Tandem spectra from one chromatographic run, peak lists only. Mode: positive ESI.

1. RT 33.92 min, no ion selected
539.8 67
575.0 67
592.6 67
617.2 67
617.7 100
711.1 67
721.5 67
746.8 67
749.0 67
760.9 67

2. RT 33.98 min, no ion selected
447.9 67
536.5 67
572.6 67
572.8 67
592.0 67
592.4 100
600.6 67
604.9 67
695.2 67
817.5 100

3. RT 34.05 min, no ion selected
540.1 100
593.4 67
603.3 67
618.3 100
621.3 67
635.4 67
800.9 67
802.5 67
818.7 67
822.3 100

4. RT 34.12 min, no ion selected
411.4 67
618.5 67
635.3 67
650.6 67
662.0 67
721.5 67
736.7 67
748.4 67
749.2 100
919.5 100

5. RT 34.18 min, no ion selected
562.9 67
602.7 67
618.0 67
634.5 67
723.8 67
725.2 67
748.8 67
774.4 67
811.1 100
819.7 67

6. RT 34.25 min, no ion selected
424.6 67
592.8 67
606.2 67
606.8 67
619.5 67
635.1 100
709.5 67
717.8 67
720.6 67
791.8 100

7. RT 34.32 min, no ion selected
521.5 50
603.8 50
604.2 50
617.6 50
648.7 50
749.6 100
750.0 75
761.7 50
800.7 50
816.8 50

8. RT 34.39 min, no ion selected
457.8 67
606.0 67
731.6 67
738.5 67
741.0 67
748.3 100
748.9 100
779.3 67
817.7 100
1018.4 100

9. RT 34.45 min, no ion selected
538.6 67
592.7 67
617.8 67
620.6 67
634.4 100
685.2 67
685.4 67
722.0 67
749.8 67
818.6 67

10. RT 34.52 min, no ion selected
551.8 67
686.6 67
704.5 67
722.6 67
746.6 67
747.8 67
748.5 67
749.7 67
777.0 100
833.1 67

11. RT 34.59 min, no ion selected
580.5 67
600.9 67
617.7 100
620.5 67
635.0 100
680.1 67
719.0 67
818.6 100
818.8 100
819.0 100

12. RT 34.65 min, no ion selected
447.2 67
583.9 67
606.5 67
606.7 67
619.1 67
751.8 100
774.8 100
796.9 100
1000.9 100
1001.2 100

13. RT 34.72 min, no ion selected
550.6 67
592.7 67
604.2 67
669.6 67
673.1 67
673.9 67
718.2 67
729.9 67
747.4 67
774.6 100

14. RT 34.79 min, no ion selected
485.8 67
566.2 67
573.5 67
581.2 67
684.8 67
717.6 67
718.3 67
720.2 67
724.7 67
750.1 100

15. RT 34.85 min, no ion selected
500.9 50
631.9 50
719.0 100
735.0 50
748.2 50
751.8 50
756.4 50
799.5 50
817.9 50
818.8 50

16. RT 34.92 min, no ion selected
520.6 67
601.1 67
622.0 67
634.8 67
636.4 67
663.8 67
719.9 67
725.9 67
748.0 67
818.3 100

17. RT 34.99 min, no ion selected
604.3 50
669.7 50
674.9 50
718.7 50
722.7 50
746.9 50
748.7 100
752.4 50
762.6 50
763.3 50

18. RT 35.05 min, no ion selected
507.4 100
592.7 100
632.8 100
720.0 100
747.6 100
748.6 100
751.7 100
760.1 100
765.8 100
776.1 100

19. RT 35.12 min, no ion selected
464.9 67
518.3 67
544.5 67
604.1 67
685.4 67
700.5 67
748.7 67
750.4 100
750.8 67
751.7 100

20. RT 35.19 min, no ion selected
604.5 40
605.6 40
636.0 40
718.4 100
719.3 40
740.4 40
750.4 40
773.3 60
775.4 60
1065.2 60

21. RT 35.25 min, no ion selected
592.6 100
618.7 100
619.8 100
674.9 100
686.4 100
718.3 100
752.5 100
759.6 100
769.1 100
775.1 100

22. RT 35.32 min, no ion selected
618.3 67
698.6 67
721.1 67
725.1 67
734.8 67
746.3 67
749.2 67
751.1 67
752.1 100
778.5 100

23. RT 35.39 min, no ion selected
544.4 50
593.0 50
593.6 50
604.3 50
604.7 75
608.1 50
634.7 50
684.3 50
800.4 75
879.0 100

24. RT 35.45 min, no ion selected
484.1 50
685.5 50
686.3 50
732.5 50
750.1 50
843.4 75
878.4 100
878.9 100
879.2 100
880.1 75

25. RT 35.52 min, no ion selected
592.4 40
764.8 40
772.8 40
783.0 40
848.7 40
878.7 80
879.0 100
879.3 80
879.6 80
1084.7 60

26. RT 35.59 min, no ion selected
424.7 40
526.5 40
593.2 40
614.0 40
878.0 60
878.6 100
879.0 100
879.8 60
880.1 80
882.1 60

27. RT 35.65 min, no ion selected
552.1 40
717.5 40
718.8 40
722.2 40
723.2 60
752.1 40
777.1 40
878.5 100
878.9 100
938.5 60

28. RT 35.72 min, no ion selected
517.3 100
650.5 67
651.8 67
696.1 67
733.1 67
747.2 67
750.8 67
774.2 67
774.9 67
800.5 100

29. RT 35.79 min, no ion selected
540.1 67
564.3 67
575.4 67
593.9 67
685.5 100
706.4 67
720.1 67
722.5 67
750.6 67
750.8 100

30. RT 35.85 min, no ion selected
442.5 67
604.3 67
620.1 67
719.3 67
722.3 67
730.9 67
747.6 67
776.6 100
869.2 100
885.6 100

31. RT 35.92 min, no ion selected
512.9 67
524.9 67
532.3 67
620.5 67
688.6 67
693.0 67
748.9 100
750.2 100
751.9 100
776.2 100

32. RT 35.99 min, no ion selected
424.4 67
454.4 67
544.4 100
561.9 67
587.1 67
620.8 67
750.9 100
751.1 100
775.8 100
776.2 100

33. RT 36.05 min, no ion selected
413.8 67
538.9 67
651.1 67
732.0 67
734.9 67
750.7 100
755.0 67
787.8 100
933.6 100
1007.0 100

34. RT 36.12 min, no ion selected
604.8 60
605.4 40
628.6 60
628.9 40
678.1 40
695.2 40
701.8 40
747.6 40
751.6 60
776.8 100

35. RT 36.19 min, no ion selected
504.4 40
525.6 40
592.4 40
748.6 60
748.9 80
776.5 80
776.9 100
777.1 80
777.5 80
778.0 60

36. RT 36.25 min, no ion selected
465.6 50
594.6 50
650.4 50
700.2 50
748.3 50
750.3 50
776.5 100
776.9 100
800.6 75
801.9 75

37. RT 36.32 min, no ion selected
513.5 67
592.3 67
635.8 67
650.5 67
650.8 67
710.9 67
750.4 67
754.5 67
778.8 100
784.9 67

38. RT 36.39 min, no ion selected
647.8 50
649.1 50
650.1 50
650.5 50
650.6 50
664.3 50
754.4 75
776.6 100
777.1 75
777.8 100

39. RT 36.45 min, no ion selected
494.1 67
519.6 67
604.7 67
649.6 67
651.6 67
654.2 67
676.0 67
705.5 100
726.4 100
777.4 100

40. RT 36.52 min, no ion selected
592.4 75
650.1 50
651.1 50
676.7 50
716.0 50
722.8 50
723.2 100
724.5 50
726.4 50
775.4 75

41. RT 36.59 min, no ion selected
532.3 50
592.7 75
604.4 75
607.5 50
650.5 50
676.1 100
676.5 75
677.5 50
726.6 50
750.6 50

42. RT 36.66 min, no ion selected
468.5 67
550.1 67
562.0 67
650.1 67
676.4 67
676.6 67
676.8 100
677.4 67
711.1 67
834.7 100

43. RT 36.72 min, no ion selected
585.5 67
592.2 67
593.4 67
650.3 67
650.9 67
666.3 67
670.8 67
674.8 67
675.6 67
677.6 100

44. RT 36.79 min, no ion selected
592.7 33
622.9 33
673.5 67
676.3 67
676.7 100
676.9 33
677.2 67
677.6 33
679.7 50
775.7 50

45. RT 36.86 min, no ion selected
629.8 33
650.8 33
673.5 50
676.3 100
676.7 50
726.4 33
737.0 33
751.1 33
777.9 50
802.6 50

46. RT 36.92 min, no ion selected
493.6 67
629.0 67
676.1 100
676.3 67
676.8 67
677.1 67
700.5 67
726.2 67
726.5 67
749.2 67

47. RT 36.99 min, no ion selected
430.1 40
563.9 40
604.6 80
628.7 60
676.4 80
676.7 100
676.9 60
677.6 80
726.3 80
748.4 60

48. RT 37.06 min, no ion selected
480.5 50
594.6 50
662.0 50
676.0 50
676.6 75
678.2 75
703.0 75
726.1 75
727.1 75
748.7 100

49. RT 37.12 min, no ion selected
408.9 40
567.0 40
633.1 40
676.2 100
676.5 60
676.9 80
677.2 40
701.5 40
826.5 60
852.9 60

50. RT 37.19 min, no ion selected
542.0 50
567.7 50
592.7 75
628.2 50
662.7 50
676.5 50
676.8 100
677.0 50
677.9 50
752.6 100

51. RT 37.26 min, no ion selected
532.8 50
567.9 50
592.7 50
677.3 67
702.6 67
702.8 100
753.5 50
762.8 67
777.2 50
801.0 50

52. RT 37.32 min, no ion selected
604.7 50
604.9 50
677.2 50
702.6 50
702.8 100
776.2 50
777.6 67
778.0 67
800.8 50
853.9 67

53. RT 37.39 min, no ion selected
461.3 60
702.5 60
702.8 60
703.6 80
736.2 60
776.9 100
777.1 60
777.7 60
800.5 60
804.9 60

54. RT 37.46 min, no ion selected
672.3 50
673.5 50
676.3 50
676.7 50
680.7 50
702.6 100
702.8 75
703.6 75
752.5 75
778.1 75

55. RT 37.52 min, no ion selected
559.9 50
676.5 100
677.1 50
702.3 50
702.7 75
726.6 75
776.5 75
776.6 100
777.1 75
777.3 75

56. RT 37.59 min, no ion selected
411.8 43
566.8 29
702.7 57
702.9 100
703.9 43
749.2 43
776.0 43
776.6 43
776.8 57
777.2 43

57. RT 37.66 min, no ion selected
438.3 33
676.6 50
677.0 33
702.6 67
702.8 50
703.6 100
728.4 50
776.9 50
777.5 67
837.6 50

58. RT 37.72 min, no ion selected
410.3 50
480.6 50
587.7 50
675.7 50
677.3 75
702.2 50
702.5 75
702.7 75
776.6 75
776.9 100

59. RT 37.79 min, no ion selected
418.9 50
515.2 50
515.6 50
569.8 50
676.7 50
701.7 50
702.8 100
703.2 100
704.6 50
717.0 50

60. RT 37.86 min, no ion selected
567.5 50
592.9 50
604.5 75
609.2 50
675.7 50
676.5 50
676.9 50
702.4 100
702.7 75
702.9 100

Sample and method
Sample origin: Mus musculus
Mass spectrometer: ABI Sciex 4000 QTrap
Study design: Lipidomics of fibroblasts defective in peroxisome division factors (DLP1, NME3, Pex11β) compared with controls. Mouse embryonic fibroblasts from Drp1- and Pex11β-knockout mice are compared with wild type. Phospholipid composition was measured by targeted LC-MS/MS.
Method: reversed phase, PC detection
Material: cultured mouse embryonic fibroblasts
Sample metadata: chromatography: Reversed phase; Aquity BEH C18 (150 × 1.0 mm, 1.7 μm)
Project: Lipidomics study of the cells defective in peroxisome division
